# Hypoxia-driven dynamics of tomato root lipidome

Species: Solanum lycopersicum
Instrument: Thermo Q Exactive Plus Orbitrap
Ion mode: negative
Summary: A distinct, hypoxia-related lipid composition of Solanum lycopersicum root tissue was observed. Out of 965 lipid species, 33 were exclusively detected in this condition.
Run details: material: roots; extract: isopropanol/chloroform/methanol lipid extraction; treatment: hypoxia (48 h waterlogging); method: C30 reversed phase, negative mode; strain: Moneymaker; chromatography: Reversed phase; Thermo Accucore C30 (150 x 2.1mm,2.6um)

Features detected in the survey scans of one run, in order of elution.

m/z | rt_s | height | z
379.179 | 425 | 6.6e4 | -
613.396 | 425 | 5.7e4 | -
327.254 | 427 | 1.6e5 | 1
112.980 | 427 | 1.5e5 | -
545.369 | 428 | 5.4e4 | -
144.928 | 430 | 8.6e4 | -
115.878 | 433 | 1.2e5 | -
144.916 | 433 | 7.9e4 | -
119.931 | 433 | 6.2e4 | -
781.474 | 433 | 5.7e4 | -
130.928 | 435 | 3.5e5 | -
144.928 | 435 | 8.3e4 | -
198.864 | 436 | 1.4e5 | -
143.936 | 436 | 5.9e4 | -
115.961 | 438 | 1.2e5 | -
115.914 | 439 | 1.0e5 | -
213.918 | 439 | 7.4e4 | -
856.534 | 439 | 5.5e4 | -
508.341 | 440 | 4.8e5 | 1
144.916 | 440 | 1.0e5 | -
433.332 | 444 | 6.4e4 | -
130.928 | 445 | 2.8e5 | -
823.440 | 445 | 6.4e4 | -
627.412 | 447 | 1.3e5 | 1
115.915 | 448 | 1.2e5 | -
274.896 | 448 | 9.5e4 | -
121.028 | 450 | 2.8e5 | -
115.960 | 450 | 1.4e5 | -
693.389 | 450 | 8.3e4 | 1
525.380 | 450 | 8.3e4 | 1
456.218 | 450 | 5.9e4 | -
159.039 | 451 | 1.2e5 | -
248.960 | 451 | 1.1e5 | -
127.039 | 451 | 9.4e4 | -
116.968 | 451 | 7.8e4 | -
329.902 | 451 | 5.5e4 | -
407.169 | 451 | 5.5e4 | -
112.998 | 453 | 6.0e4 | -
465.304 | 455 | 1.4e5 | 1
115.915 | 456 | 1.1e5 | -
159.041 | 456 | 9.6e4 | -
193.037 | 456 | 6.2e4 | -
369.174 | 458 | 4.7e5 | 1
403.307 | 458 | 1.2e5 | -
158.969 | 458 | 9.7e4 | -
269.249 | 458 | 8.7e4 | -
528.148 | 458 | 8.5e4 | -
315.254 | 458 | 6.9e4 | -
211.079 | 458 | 6.6e4 | -
768.482 | 458 | 5.7e4 | 1
260.916 | 458 | 5.5e4 | -
477.295 | 458 | 5.0e4 | -
100.924 | 459 | 5.0e5 | -
115.924 | 459 | 1.5e5 | -
158.981 | 459 | 1.4e5 | -
115.879 | 459 | 1.3e5 | -
112.981 | 459 | 1.2e5 | -
158.910 | 459 | 1.1e5 | -
383.259 | 459 | 1.1e5 | -
158.964 | 459 | 5.7e4 | -
513.379 | 461 | 1.8e5 | -
116.924 | 461 | 1.0e5 | -
113.023 | 464 | 1.9e5 | -
144.978 | 466 | 8.2e4 | -
341.270 | 466 | 7.0e4 | -
112.980 | 467 | 1.4e5 | -
639.448 | 467 | 7.5e4 | -
112.998 | 467 | 6.2e4 | -
668.475 | 467 | 4.9e4 | -
115.915 | 469 | 1.3e5 | -
115.923 | 469 | 1.2e5 | -
613.432 | 469 | 8.6e4 | 1
213.918 | 469 | 8.2e4 | -
605.406 | 469 | 7.7e4 | 1
131.914 | 471 | 3.1e5 | 1
641.427 | 472 | 3.6e5 | 1
440.187 | 472 | 1.6e5 | 1
561.379 | 472 | 1.5e5 | 1
642.347 | 472 | 1.0e5 | 1
482.364 | 472 | 6.8e4 | -
528.369 | 472 | 5.7e4 | -
596.357 | 472 | 5.5e4 | -
667.443 | 472 | 5.4e4 | 1
214.909 | 474 | 6.6e4 | -
395.189 | 474 | 6.1e4 | -
130.928 | 475 | 3.2e5 | -
115.940 | 475 | 8.3e4 | -
100.924 | 477 | 5.0e5 | -
257.908 | 477 | 1.8e5 | -
244.848 | 477 | 9.7e4 | -
144.866 | 482 | 8.1e4 | -
144.916 | 487 | 1.0e5 | -
163.896 | 487 | 7.0e4 | -
130.928 | 488 | 3.1e5 | -
115.878 | 488 | 1.1e5 | -
610.409 | 488 | 9.6e4 | 1
112.998 | 488 | 5.6e4 | -
119.933 | 490 | 5.4e4 | -
627.448 | 491 | 2.6e5 | 1
115.915 | 491 | 1.4e5 | -
114.988 | 493 | 1.1e5 | -
158.969 | 493 | 8.5e4 | -
605.406 | 495 | 2.8e5 | 1
116.886 | 495 | 7.1e4 | -
173.925 | 496 | 2.9e5 | -
115.879 | 496 | 1.3e5 | -
499.364 | 496 | 1.0e5 | -
158.981 | 496 | 9.6e4 | -
832.534 | 496 | 9.4e4 | 1
116.887 | 496 | 6.2e4 | -
112.980 | 498 | 1.4e5 | -
190.920 | 498 | 1.4e5 | -
206.883 | 498 | 8.5e4 | -
112.980 | 499 | 1.5e5 | -
527.395 | 499 | 1.2e5 | -
114.933 | 503 | 5.0e5 | -
707.404 | 503 | 1.1e5 | 1
687.505 | 503 | 9.8e4 | 1
580.362 | 503 | 8.9e4 | 1
681.458 | 503 | 5.1e4 | -
522.356 | 504 | 3.9e5 | 1
160.892 | 504 | 1.1e5 | -
100.924 | 507 | 4.8e5 | -
951.533 | 507 | 8.2e4 | -
781.475 | 507 | 6.7e4 | -
144.867 | 507 | 6.1e4 | -
754.502 | 507 | 5.3e4 | -
825.456 | 509 | 1.9e5 | 1
734.476 | 509 | 1.3e5 | 1
119.923 | 509 | 1.2e5 | -
115.960 | 511 | 1.2e5 | -
144.928 | 511 | 8.8e4 | -
159.040 | 511 | 8.3e4 | -
144.979 | 511 | 7.8e4 | -
923.505 | 511 | 6.5e4 | -
744.482 | 512 | 1.0e5 | 1
116.968 | 512 | 7.3e4 | -
840.539 | 514 | 9.2e4 | 1
112.980 | 515 | 1.5e5 | -
115.878 | 515 | 1.0e5 | -
327.290 | 517 | 1.5e5 | 1
729.178 | 517 | 6.0e4 | -
513.379 | 519 | 1.9e5 | 1
695.473 | 520 | 7.1e4 | 1
116.887 | 520 | 5.9e4 | -
461.364 | 523 | 1.6e5 | 1
144.917 | 523 | 8.6e4 | -
399.348 | 528 | 1.9e5 | 1
752.487 | 528 | 9.1e4 | 1
112.998 | 528 | 6.5e4 | -
331.829 | 528 | 5.3e4 | -
134.920 | 530 | 1.8e5 | -
242.906 | 530 | 5.7e4 | -
158.990 | 530 | 5.3e4 | -
637.468 | 530 | 5.1e4 | -
112.988 | 531 | 1.8e5 | -
115.924 | 531 | 1.4e5 | -
127.039 | 531 | 9.8e4 | -
116.931 | 531 | 9.1e4 | -
144.928 | 531 | 7.9e4 | -
332.855 | 531 | 7.6e4 | -
335.856 | 531 | 7.2e4 | -
412.192 | 531 | 6.2e4 | -
113.988 | 533 | 5.0e5 | -
542.164 | 533 | 1.9e5 | 1
248.960 | 533 | 1.7e5 | -
118.935 | 533 | 1.6e5 | -
158.909 | 533 | 1.1e5 | -
639.448 | 533 | 7.3e4 | 1
721.420 | 533 | 7.1e4 | -
426.193 | 533 | 6.0e4 | -
430.192 | 533 | 5.5e4 | -
100.924 | 535 | 4.7e5 | -
794.498 | 535 | 2.2e5 | 1
336.856 | 535 | 1.6e5 | -
112.980 | 535 | 1.5e5 | -
280.898 | 535 | 9.6e4 | -
113.024 | 536 | 1.4e5 | -
159.040 | 536 | 1.2e5 | -
112.946 | 536 | 1.2e5 | -
333.856 | 536 | 1.2e5 | -
399.184 | 536 | 1.1e5 | -
115.961 | 536 | 1.1e5 | -
334.855 | 536 | 1.0e5 | -
330.857 | 536 | 9.4e4 | -
158.911 | 536 | 9.1e4 | -
176.912 | 536 | 7.1e4 | -
144.980 | 536 | 6.5e4 | -
338.858 | 536 | 6.5e4 | -
116.969 | 536 | 5.6e4 | -
144.867 | 536 | 5.0e4 | -
160.917 | 538 | 2.4e5 | -
224.880 | 538 | 1.9e5 | -
528.399 | 538 | 1.7e5 | 1
218.877 | 538 | 1.7e5 | -
283.264 | 538 | 1.6e5 | -
329.270 | 538 | 1.4e5 | -
158.981 | 538 | 1.2e5 | -
116.924 | 538 | 1.1e5 | -
184.889 | 538 | 1.0e5 | -
132.899 | 538 | 7.3e4 | -
192.890 | 538 | 6.2e4 | -
827.471 | 538 | 6.1e4 | -
212.849 | 538 | 5.8e4 | -
220.877 | 539 | 3.2e5 | -
219.878 | 539 | 3.1e5 | -
216.879 | 539 | 2.9e5 | -
593.406 | 539 | 2.4e5 | 1
643.178 | 539 | 2.2e5 | 1
221.878 | 539 | 2.0e5 | -
190.887 | 539 | 1.8e5 | -
158.982 | 539 | 1.4e5 | -
188.887 | 539 | 1.4e5 | -
187.888 | 539 | 1.4e5 | -
189.888 | 539 | 8.1e4 | -
158.892 | 539 | 6.5e4 | -
186.887 | 539 | 6.0e4 | -
130.928 | 541 | 3.2e5 | -
536.372 | 541 | 8.0e4 | -
655.479 | 541 | 7.1e4 | 1
683.474 | 546 | 2.1e5 | 1
115.879 | 546 | 1.2e5 | -
193.086 | 546 | 7.6e4 | -
655.443 | 546 | 5.4e4 | -
619.422 | 549 | 4.2e5 | 1
131.914 | 552 | 2.6e5 | -
399.348 | 552 | 1.4e5 | 1
157.900 | 552 | 9.6e4 | -
112.998 | 552 | 6.2e4 | -
706.446 | 554 | 9.4e4 | 1
158.968 | 554 | 8.5e4 | -
228.905 | 554 | 7.4e4 | -
117.918 | 556 | 4.4e5 | -
837.483 | 556 | 1.6e5 | 1
332.855 | 556 | 5.3e4 | -
144.918 | 556 | 5.0e4 | -
257.908 | 557 | 1.5e5 | -
304.899 | 557 | 1.2e5 | -
160.934 | 557 | 1.2e5 | -
301.904 | 557 | 5.6e4 | -
163.896 | 557 | 5.1e4 | -
853.487 | 559 | 4.4e5 | 1
112.945 | 559 | 1.4e5 | -
653.463 | 559 | 8.4e4 | 1
213.918 | 559 | 6.7e4 | -
332.827 | 559 | 6.2e4 | -
756.482 | 559 | 5.7e4 | -
173.925 | 560 | 2.5e5 | -
112.980 | 560 | 1.4e5 | -
594.378 | 560 | 6.8e4 | -
818.555 | 565 | 5.2e4 | 1
789.480 | 567 | 2.8e5 | 1
113.023 | 567 | 2.2e5 | -
820.514 | 567 | 1.4e5 | 1
669.494 | 567 | 5.8e4 | 1
669.458 | 568 | 1.6e5 | 1
842.555 | 568 | 6.5e4 | 1
116.924 | 568 | 6.0e4 | -
732.461 | 568 | 5.1e4 | -
641.463 | 568 | 4.9e4 | -
588.431 | 570 | 1.8e5 | 1
608.394 | 570 | 9.0e4 | -
633.437 | 570 | 6.9e4 | 1
808.514 | 570 | 5.7e4 | -
199.850 | 572 | 4.4e5 | 1
115.879 | 572 | 1.2e5 | -
816.540 | 572 | 8.4e4 | -
801.456 | 572 | 8.3e4 | -
287.904 | 572 | 4.9e4 | -
303.898 | 573 | 4.2e5 | -
697.490 | 573 | 3.3e5 | 1
226.978 | 573 | 3.0e5 | -
663.403 | 573 | 1.1e5 | -
198.864 | 573 | 8.8e4 | -
293.870 | 573 | 6.2e4 | -
418.876 | 573 | 5.5e4 | -
117.918 | 575 | 5.2e5 | -
112.946 | 575 | 1.5e5 | -
417.876 | 575 | 1.2e5 | -
334.855 | 575 | 9.0e4 | -
330.857 | 575 | 8.1e4 | -
116.931 | 575 | 6.9e4 | -
144.929 | 575 | 6.5e4 | -
341.306 | 576 | 1.1e5 | -
115.915 | 576 | 1.0e5 | -
407.169 | 576 | 9.4e4 | 1
765.471 | 576 | 9.0e4 | 1
811.594 | 576 | 8.0e4 | 1
144.916 | 576 | 7.3e4 | -
770.498 | 576 | 6.6e4 | -
130.928 | 578 | 2.6e5 | -
607.422 | 578 | 2.4e5 | 1
113.024 | 578 | 2.3e5 | -
112.980 | 578 | 1.6e5 | -
115.960 | 578 | 1.1e5 | -
778.466 | 578 | 5.5e4 | 1
115.915 | 580 | 8.2e4 | -
112.998 | 580 | 7.0e4 | -
115.924 | 581 | 1.1e5 | -
158.981 | 581 | 1.0e5 | -
116.923 | 581 | 6.9e4 | -
487.379 | 586 | 5.3e4 | -
121.028 | 588 | 2.9e5 | 1
804.198 | 588 | 8.9e4 | -
805.195 | 588 | 8.1e4 | -
655.479 | 588 | 6.2e4 | -
840.539 | 588 | 5.3e4 | -
429.295 | 589 | 7.2e4 | 1
369.301 | 589 | 6.3e4 | -
728.487 | 589 | 5.8e4 | -
619.422 | 591 | 4.3e5 | 1
683.474 | 591 | 3.1e5 | 1
139.002 | 591 | 1.0e5 | -
112.946 | 595 | 1.3e5 | -
807.563 | 595 | 6.0e4 | -
100.925 | 596 | 4.2e5 | -
113.023 | 596 | 2.2e5 | -
112.980 | 596 | 1.7e5 | -
829.487 | 596 | 1.3e5 | 1
115.915 | 596 | 1.1e5 | -
159.040 | 596 | 9.5e4 | -
144.916 | 596 | 6.9e4 | -
116.924 | 596 | 6.4e4 | -
112.997 | 596 | 6.2e4 | -
144.980 | 596 | 5.9e4 | -
117.918 | 598 | 5.1e5 | -
114.933 | 598 | 4.9e5 | -
130.928 | 598 | 3.2e5 | -
803.197 | 598 | 1.4e5 | -
115.923 | 598 | 1.2e5 | -
256.906 | 598 | 1.1e5 | -
160.990 | 598 | 1.0e5 | -
115.878 | 598 | 9.8e4 | -
127.039 | 598 | 9.3e4 | -
808.514 | 598 | 7.2e4 | -
159.982 | 598 | 6.8e4 | -
116.968 | 598 | 6.3e4 | -
955.563 | 598 | 5.8e4 | -
116.886 | 598 | 5.4e4 | -
204.882 | 598 | 5.0e4 | -
383.317 | 598 | 5.0e4 | -
259.901 | 599 | 2.3e5 | -
158.967 | 599 | 1.0e5 | -
158.981 | 599 | 1.0e5 | -
115.959 | 599 | 9.7e4 | -
135.894 | 599 | 8.0e4 | -
417.876 | 599 | 7.5e4 | 1
260.899 | 599 | 7.0e4 | -
116.931 | 599 | 6.6e4 | -
144.866 | 599 | 5.8e4 | -
198.864 | 599 | 5.8e4 | -
332.827 | 599 | 5.8e4 | -
199.850 | 601 | 3.1e5 | 1
303.898 | 601 | 2.7e5 | 1
201.858 | 601 | 1.4e5 | -
160.934 | 601 | 1.3e5 | -
590.446 | 601 | 9.4e4 | 1
604.462 | 601 | 7.5e4 | -
144.928 | 601 | 6.4e4 | -
158.911 | 601 | 5.7e4 | -
633.437 | 603 | 1.8e5 | 1
164.894 | 603 | 6.6e4 | -
711.505 | 603 | 5.7e4 | -
840.540 | 603 | 5.3e4 | -
206.883 | 604 | 6.0e4 | -
550.388 | 607 | 3.3e5 | 1
638.440 | 607 | 3.0e5 | 1
597.189 | 607 | 1.4e5 | 1
551.199 | 607 | 1.1e5 | 1
112.989 | 607 | 7.5e4 | -
248.960 | 607 | 5.8e4 | -
113.024 | 609 | 1.0e5 | -
669.495 | 611 | 1.5e5 | 1
112.980 | 611 | 1.5e5 | -
730.512 | 611 | 8.8e4 | 1
146.921 | 612 | 2.1e5 | -
839.498 | 613 | 2.8e5 | 1
697.490 | 614 | 4.9e5 | 1
708.461 | 615 | 2.8e5 | 1
437.206 | 615 | 5.5e4 | -
817.488 | 616 | 2.5e5 | 1
691.435 | 617 | 2.6e5 | 1
728.532 | 617 | 1.0e5 | 1
109.066 | 619 | 2.0e5 | -
109.178 | 619 | 1.0e5 | -
384.263 | 619 | 6.0e4 | -
158.980 | 619 | 5.6e4 | -
112.980 | 621 | 1.2e5 | -
158.909 | 621 | 7.4e4 | -
136.890 | 624 | 1.7e5 | -
157.900 | 624 | 7.9e4 | -
222.878 | 625 | 4.4e5 | -
219.878 | 625 | 3.3e5 | -
220.877 | 625 | 3.1e5 | -
216.879 | 625 | 2.7e5 | -
113.023 | 625 | 2.0e5 | -
190.888 | 625 | 1.8e5 | -
224.880 | 625 | 1.8e5 | -
218.877 | 625 | 1.7e5 | -
162.892 | 625 | 1.5e5 | -
